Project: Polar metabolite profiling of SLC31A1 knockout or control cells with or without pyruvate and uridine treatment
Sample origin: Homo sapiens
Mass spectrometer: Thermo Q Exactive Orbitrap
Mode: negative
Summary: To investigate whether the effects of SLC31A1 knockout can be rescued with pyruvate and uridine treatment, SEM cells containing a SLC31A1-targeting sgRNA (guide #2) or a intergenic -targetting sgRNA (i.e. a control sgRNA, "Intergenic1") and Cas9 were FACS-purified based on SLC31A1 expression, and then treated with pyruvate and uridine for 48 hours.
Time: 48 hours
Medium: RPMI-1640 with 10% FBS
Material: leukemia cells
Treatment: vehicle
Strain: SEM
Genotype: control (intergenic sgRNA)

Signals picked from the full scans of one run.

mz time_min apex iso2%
676.697 18.45 1.8e5 -
141.974 18.45 1.3e5 -
586.703 18.45 1.1e5 -
692.671 18.45 1.1e5 -
156.914 18.45 7.2e4 -
520.730 18.45 7.1e4 -
464.764 18.47 3.3e5 -
160.950 18.48 1.3e6 -
72.970 18.48 1.2e6 -
222.886 18.48 7.3e5 -
194.908 18.48 5.5e5 -
154.916 18.48 4.2e5 -
398.793 18.48 2.8e5 -
358.800 18.48 2.6e5 -
238.860 18.48 2.2e5 -
97.984 18.48 1.4e5 -
221.891 18.48 1.3e5 -
304.870 18.48 1.2e5 -
920.573 18.48 7.2e4 -
236.861 18.50 9.0e5 -
278.852 18.50 1.9e5 -
400.791 18.50 8.5e4 -
292.828 18.50 1.1e5 -
798.636 18.50 9.9e4 -
480.738 18.50 9.3e4 -
200.904 18.53 1.0e5 -
74.968 18.53 9.3e4 -
449.791 18.53 7.2e4 -
162.948 18.55 1.1e5 -
196.906 18.55 8.2e4 -
872.654 18.76 1.1e5 -
363.860 18.81 1.3e5 -
672.730 18.81 7.1e4 -
636.761 18.83 7.8e4 -
656.757 18.86 7.3e4 -
750.715 18.86 1.2e5 -
856.681 18.91 1.2e5 -
734.738 18.91 8.8e4 -
628.774 18.94 1.8e5 -
562.801 18.94 1.1e5 -
840.708 18.94 9.7e4 -
612.801 18.96 7.0e4 -
355.873 18.97 1.6e5 -
506.833 18.97 1.2e5 -
367.883 18.97 8.9e4 -
383.857 18.99 9.6e4 -
408.856 18.99 1.8e5 -
400.869 19.01 4.7e5 -
440.861 19.02 2.0e5 -
375.869 19.04 1.3e5 -
347.886 19.06 9.7e4 -
94.993 19.51 4.6e5 -
94.993 19.67 5.1e5 -
110.025 19.77 2.6e5 -
110.025 19.85 2.2e5 -
